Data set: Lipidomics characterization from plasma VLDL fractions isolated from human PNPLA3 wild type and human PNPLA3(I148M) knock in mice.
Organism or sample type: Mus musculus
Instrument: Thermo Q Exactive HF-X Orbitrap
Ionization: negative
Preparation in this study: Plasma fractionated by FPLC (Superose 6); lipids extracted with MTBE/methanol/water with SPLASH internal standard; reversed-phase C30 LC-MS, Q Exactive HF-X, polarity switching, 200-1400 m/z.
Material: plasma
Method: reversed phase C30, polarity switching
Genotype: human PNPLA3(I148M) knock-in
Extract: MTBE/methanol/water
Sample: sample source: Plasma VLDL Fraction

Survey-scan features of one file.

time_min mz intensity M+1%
7.85 248.9008 7.7e5 -
7.87 249.0422 6.6e5 -
7.93 248.9538 4.4e5 -
8.02 249.0471 8.0e5 -
8.13 248.9449 3.5e5 -
8.28 248.8979 5.8e5 -
8.33 248.9037 6.7e5 -
8.37 426.9682 5.1e5 -
8.39 813.5993 4.4e5 64
8.40 249.0493 5.8e5 -
8.61 248.8974 5.7e5 -
8.65 248.9537 3.6e5 -
8.68 762.5364 3.5e5 51
8.74 248.9047 6.0e5 -
8.80 736.5208 2.4e6 49
8.88 249.0423 7.0e5 -
8.97 248.9047 6.2e5 -
8.98 248.9538 3.9e5 -
9.04 249.0457 8.0e5 -
9.04 248.8975 6.0e5 -
9.14 249.0420 5.6e5 -
9.17 248.9045 5.8e5 -
9.25 249.0492 6.4e5 -
9.26 248.9000 8.4e5 -
9.36 235.9261 5.1e6 4
9.36 231.9316 1.6e6 -
9.36 212.9107 5.7e5 -
9.36 233.9308 4.1e5 -
9.54 249.0419 5.8e5 -
9.63 249.0458 8.0e5 -
9.63 248.8969 4.5e5 -
9.78 248.9044 6.6e5 -
9.99 249.0442 7.9e5 -
10.03 249.0485 7.0e5 -
10.06 248.8993 8.3e5 -
10.22 249.0446 7.8e5 -
10.25 248.9537 4.2e5 -
10.49 249.0452 8.2e5 -
10.49 350.8674 3.1e5 -
10.55 764.5525 4.3e5 50
10.55 248.9973 3.1e5 -
10.58 848.5468 4.1e5 60
10.59 745.5525 1.2e6 41
10.80 248.9448 3.3e5 -
10.84 280.9400 4.0e5 -
10.89 248.8994 7.9e5 -
10.90 249.0492 6.1e5 -
10.95 874.5622 6.1e5 54
10.97 824.5469 4.0e5 60
10.99 248.9538 3.5e5 -
11.00 249.0496 5.1e5 -
11.20 800.5467 1.5e6 47
11.20 733.5518 4.9e5 41
11.24 230.0473 5.0e5 -
11.33 850.5624 1.5e6 50
11.34 248.9036 6.9e5 -
11.36 248.9403 3.3e5 -
11.46 857.5203 2.1e6 50
11.47 824.5469 6.9e5 52
11.50 248.8996 7.9e5 -
11.58 826.5624 2.1e6 46
11.58 883.5364 1.3e6 56
11.64 833.5208 7.6e5 57
11.74 248.9014 8.0e5 -
11.75 859.5366 4.0e5 56
11.81 249.0062 3.3e5 -
11.81 306.1061 3.2e5 -
11.84 249.0482 7.9e5 -
11.86 248.9401 3.1e5 -
11.89 248.8991 8.3e5 -
11.90 560.8764 4.3e5 -
11.92 788.5467 4.1e5 -
11.94 800.5465 8.5e5 54
11.99 249.0454 8.6e5 -
12.00 828.5646 8.8e5 48
12.02 248.9047 5.7e5 -
12.05 312.0429 5.7e5 -
12.06 229.0441 6.7e6 -
12.08 572.8879 3.3e5 -
12.09 731.6234 4.9e5 -
12.09 815.5584 3.1e5 41
12.10 747.5678 7.2e6 44
12.10 777.6356 8.0e5 52
12.13 918.5501 1.1e6 54
12.13 249.0427 6.6e5 -
12.15 850.5624 3.7e7 52
12.15 729.6169 3.4e6 51
12.15 709.6480 1.0e6 52
12.15 212.6401 3.4e5 -
12.21 249.0481 8.0e5 -
12.22 248.9013 8.3e5 -
12.22 516.9189 7.9e5 18
12.22 552.8773 7.3e5 -
12.22 538.8611 6.2e5 -
12.24 876.5780 2.8e6 54
12.24 502.9034 9.2e5 -
12.25 504.9006 9.6e5 -
12.25 540.8586 5.0e5 -
12.25 482.9577 4.2e5 24
12.25 500.9066 3.9e5 -
12.25 514.9216 3.1e5 -
12.26 470.9392 5.5e5 -
12.26 536.8642 5.0e5 21
12.26 472.9360 3.5e5 -
12.26 522.9101 3.1e5 -
12.26 456.8981 3.1e5 -
12.28 782.6398 4.2e6 49
12.28 518.9159 8.7e5 -
12.30 426.9682 1.9e6 -
12.30 372.1137 5.2e5 -
12.30 343.1239 4.7e5 -
12.31 244.0554 7.0e5 -
12.31 455.1519 3.5e5 -
12.32 357.1034 3.1e7 12
12.32 329.1083 6.3e6 11
12.32 343.0875 3.0e6 10
12.32 797.6044 2.7e6 44
12.32 813.5990 1.0e6 60
12.32 371.1189 9.7e5 11
12.32 550.8803 5.6e5 -
12.32 299.0976 5.6e5 10
12.32 793.6304 5.2e5 40
12.32 306.1060 5.1e5 -
12.32 355.0873 4.4e5 -
12.32 369.1032 4.3e5 -
12.32 443.1516 3.7e5 20
12.32 719.5881 3.7e5 -
12.32 414.1247 3.5e5 -
12.34 248.9620 1.3e7 10
12.34 315.0927 5.3e6 11
12.34 286.0660 2.5e6 10
12.34 383.0802 1.3e6 13
12.34 226.9785 1.1e6 -
12.34 279.0867 9.7e5 11
12.34 384.9359 7.9e5 -
12.34 265.0714 7.6e5 11
12.35 312.0429 2.4e6 8
12.35 280.9399 1.4e6 -
12.35 293.1763 6.0e5 23
12.35 251.0916 3.4e5 -
12.35 413.0908 3.1e5 -
12.37 740.5483 5.9e6 42
12.37 396.8914 1.9e6 7
12.37 456.9606 8.3e5 8
12.37 739.5417 4.6e5 -
12.38 520.9128 7.1e5 21
12.38 554.8740 6.0e5 -
12.38 556.8709 3.4e5 -
12.40 506.8974 6.2e5 21
12.40 586.8382 3.2e5 -
12.41 248.8968 6.5e5 -
12.41 468.9421 6.2e5 18
12.44 249.0458 8.7e5 -
12.44 248.9408 3.2e5 -
12.46 776.5467 6.4e5 45
12.47 762.5097 3.8e6 50
12.56 826.5625 4.3e7 51
12.56 894.5498 1.5e6 51
12.56 206.6402 4.2e5 17
12.57 788.5256 8.9e5 46
12.59 249.0016 3.4e5 -
12.62 248.8990 7.1e5 -
12.65 852.5777 6.8e6 52
12.65 249.0439 7.9e5 -
12.66 312.0428 3.2e5 -
12.68 346.8721 9.5e5 -
12.68 348.8699 7.7e5 -
12.68 248.9017 7.7e5 -
12.68 356.9012 5.9e5 -
12.68 560.8764 3.2e5 -
12.71 249.0411 3.8e5 -
12.72 261.1206 7.0e5 -
12.74 247.1052 4.9e5 -
12.75 725.6430 3.8e5 -
12.76 802.5624 7.7e7 49
12.76 289.1156 1.4e6 13
12.76 200.6401 7.3e5 14
12.76 200.6462 5.0e5 17
12.76 200.8910 3.7e5 -
12.78 870.5497 2.1e6 53
12.78 742.5388 5.9e5 41
12.78 792.5323 3.6e5 38
12.79 938.5366 3.3e5 59
12.81 275.0999 6.5e5 -
12.88 828.5777 7.6e6 50
12.88 738.5095 1.1e6 50
12.88 248.8978 5.5e5 -
12.97 764.5250 8.9e5 56
12.97 249.0476 7.9e5 -
13.00 248.8974 6.1e5 -
13.02 248.9583 8.7e5 -
13.02 249.0063 3.2e5 -
13.05 249.0462 7.9e5 -
13.06 864.5782 4.3e5 -
13.09 348.8699 7.7e5 -
13.09 249.0415 5.0e5 -
13.12 714.5096 7.6e5 40
13.13 866.5969 4.4e5 33
13.16 797.6062 2.8e7 46
13.16 796.6002 1.8e6 -
13.16 248.9972 3.4e5 -
13.18 865.5932 9.7e5 -
13.18 504.9006 6.7e5 -
13.18 516.9190 5.1e5 18
13.19 885.5519 1.7e7 52
13.19 953.5389 6.0e5 63
13.19 506.8973 3.8e5 -
13.20 740.5253 4.0e5 40
13.20 538.8613 3.5e5 -
13.22 813.5993 3.6e5 72
13.25 828.5781 5.5e6 53
13.25 248.9018 8.1e5 -
13.25 836.5827 3.7e5 50
13.25 248.9411 3.5e5 -
13.26 586.9036 3.1e5 -
13.26 570.8908 3.1e5 -
13.28 248.9057 5.1e5 -
13.29 746.5150 1.9e6 50
13.29 852.5776 7.5e5 -
13.32 854.5928 6.9e5 51
13.32 560.8767 3.9e5 -
13.37 861.5517 1.1e6 54
13.37 249.0446 8.4e5 -
13.37 810.5675 4.7e5 57
13.37 772.5308 3.4e5 50
13.39 346.8722 1.4e6 -
13.46 312.0429 7.1e5 8
13.47 840.5778 7.4e5 54
13.48 709.5535 2.4e6 44
13.48 249.0421 6.6e5 -
13.57 248.9003 8.9e5 -
13.59 748.5306 8.2e5 47
13.69 249.0494 6.4e5 -
13.69 839.6016 3.5e5 -
13.71 816.5780 1.1e6 54
13.71 812.5832 7.5e5 61
13.71 212.9107 3.5e5 -
13.72 722.5149 1.0e6 46
13.74 838.5988 5.8e5 -
13.74 306.1061 3.6e5 -
13.78 348.8699 1.2e6 -
13.78 226.9785 7.7e5 -
13.80 887.5674 8.9e5 47
13.84 356.9012 7.3e5 -
13.87 248.8978 7.6e5 -
13.90 248.9043 7.3e5 -
13.93 878.5937 1.1e7 57
13.95 946.5813 5.6e5 61
13.96 775.5989 8.0e5 -
13.96 788.5829 3.2e5 45
14.00 778.5622 2.9e6 49
14.00 776.6023 4.0e5 23
14.00 249.0077 3.6e5 -
14.02 249.0496 5.6e5 -
14.02 560.8764 5.6e5 -
14.02 498.7851 3.5e5 -
14.02 358.8993 3.2e5 -
14.06 249.0424 6.4e5 -
14.09 804.5781 3.0e7 47
14.09 872.5653 1.3e6 56
14.11 518.9160 4.2e5 -
14.11 468.9420 3.3e5 -
14.12 248.9048 6.2e5 -
14.20 572.8880 3.1e5 -
14.21 831.5973 1.1e6 27
14.22 248.8974 5.8e5 -
14.24 790.5412 1.7e6 46
14.24 248.9004 8.3e5 -
14.30 560.8763 3.3e5 -
14.30 249.0075 3.3e5 -
14.34 516.9190 3.8e5 18
14.34 887.5670 3.3e5 48
14.34 249.0020 3.3e5 -
14.34 552.8774 3.2e5 -
14.36 854.5938 2.8e7 54
14.36 922.5812 1.2e6 58
14.37 990.5683 3.4e5 -
14.43 881.6127 3.2e5 32
14.48 1027.8683 2.5e6 69
14.48 248.8966 4.0e5 -
14.48 1095.8556 4.0e5 63
14.49 346.8723 9.8e5 -
14.49 348.8700 7.4e5 -
14.52 249.0494 5.6e5 -
14.53 1007.8995 3.9e5 63
14.55 502.9034 4.8e5 21
14.56 966.5679 3.8e5 52
14.58 830.5939 3.5e7 53
14.58 898.5812 1.5e6 50
14.58 426.9682 1.2e6 -
14.58 207.6480 3.3e5 21
14.58 470.9392 3.3e5 -
14.59 504.9005 4.6e5 -
14.59 506.8974 3.3e5 -
14.64 766.5410 3.2e6 47
14.67 560.8769 4.7e5 -
14.70 248.9058 3.2e5 -
14.79 248.9003 8.1e5 -
14.79 249.0501 5.0e5 -
14.82 346.8722 1.5e6 -
14.82 348.8700 9.9e5 -
14.82 356.9014 4.9e5 -
14.83 249.0430 7.7e5 -
14.85 248.9408 3.3e5 -
14.88 742.5414 1.1e6 54
14.88 348.8699 1.0e6 -
14.95 248.9032 7.7e5 -
15.01 856.6092 3.3e6 54
15.01 346.8721 1.8e6 -
15.01 348.8699 1.5e6 -
15.01 356.9012 6.1e5 -
15.01 560.8767 4.3e5 -
15.01 880.6094 3.2e5 50
15.01 358.8993 3.2e5 -
15.02 248.9639 1.1e6 -
15.05 774.5461 2.0e6 52
15.20 248.8983 7.0e5 -
15.22 346.8722 9.9e5 -
15.22 348.8699 7.7e5 -
15.22 790.5989 4.3e5 55
15.26 249.0414 5.3e5 -
15.26 868.6095 3.4e5 71
15.34 776.5618 1.7e6 54
15.34 280.9400 4.2e5 -
15.40 248.9020 8.1e5 -
15.46 750.5460 1.2e6 44
15.47 346.8722 1.7e6 -
15.47 348.8700 1.2e6 -
15.47 844.6094 6.7e5 54
15.47 560.8766 4.7e5 -
15.56 249.0489 7.3e5 -
15.59 212.9106 3.6e5 -
15.62 829.6461 1.0e6 54
15.71 348.8699 1.1e6 -
15.71 560.8766 3.7e5 -
15.73 726.5461 3.4e5 61
15.74 752.5615 1.1e6 55
15.74 806.5940 7.4e5 45
15.76 803.6302 6.5e5 53
15.80 356.9013 4.1e5 -
15.80 560.8762 3.1e5 -
15.82 348.8699 9.2e5 -
15.82 248.9050 5.2e5 -
15.83 832.6096 4.8e6 55
15.85 855.6616 2.4e6 61
15.85 249.0062 3.4e5 -
15.87 248.8977 6.2e5 -
15.87 248.9448 3.1e5 -
15.96 248.9642 1.1e6 -
15.96 728.5619 6.4e5 42
15.98 249.0019 3.4e5 -
16.04 249.0422 5.8e5 -
16.05 248.9048 5.6e5 -
16.11 248.9408 3.3e5 -
16.12 829.6462 9.6e5 51
16.17 248.9009 8.1e5 -
16.21 346.8722 1.3e6 -
16.23 348.8699 1.0e6 -
16.27 858.6247 4.1e5 50
16.31 249.0421 6.7e5 -
16.36 843.6619 5.7e5 61
16.36 249.0057 3.3e5 -
16.40 346.8721 1.2e6 -
16.40 348.8699 9.7e5 -
16.40 356.9013 4.0e5 -
16.55 249.0454 8.2e5 -
16.55 248.9057 4.1e5 -
16.57 248.9013 8.3e5 -
16.61 802.5777 7.5e5 57
16.63 817.6463 3.1e5 53
16.67 280.9399 4.7e5 -
16.70 249.0066 3.3e5 -
16.78 249.0491 6.8e5 -
16.82 804.5933 8.5e5 65
16.82 248.8978 6.9e5 -
16.90 778.5770 4.2e5 53
16.93 248.9044 6.3e5 -
16.99 857.6773 9.6e6 57
16.99 925.6647 7.5e5 49
17.05 248.8977 6.5e5 -
17.06 248.9419 3.1e5 -
17.10 713.6219 7.3e5 56
17.10 782.6093 3.1e5 29
17.13 780.5931 9.8e5 60
17.16 346.8722 9.3e5 -
17.16 854.6744 7.8e5 59
17.18 348.8699 5.7e5 -
17.21 831.6618 4.7e6 57
17.21 248.9013 7.9e5 -
17.21 899.6489 4.1e5 54
17.31 756.5930 4.9e5 47
17.35 828.6592 9.6e5 52
17.37 249.0461 8.3e5 -
17.38 248.9048 6.4e5 -
17.40 248.9616 3.1e6 -
17.51 346.8722 6.6e5 -
17.51 348.8699 5.2e5 -
17.59 248.9005 8.4e5 -
17.63 346.8722 7.6e5 -
17.76 249.0427 7.7e5 -
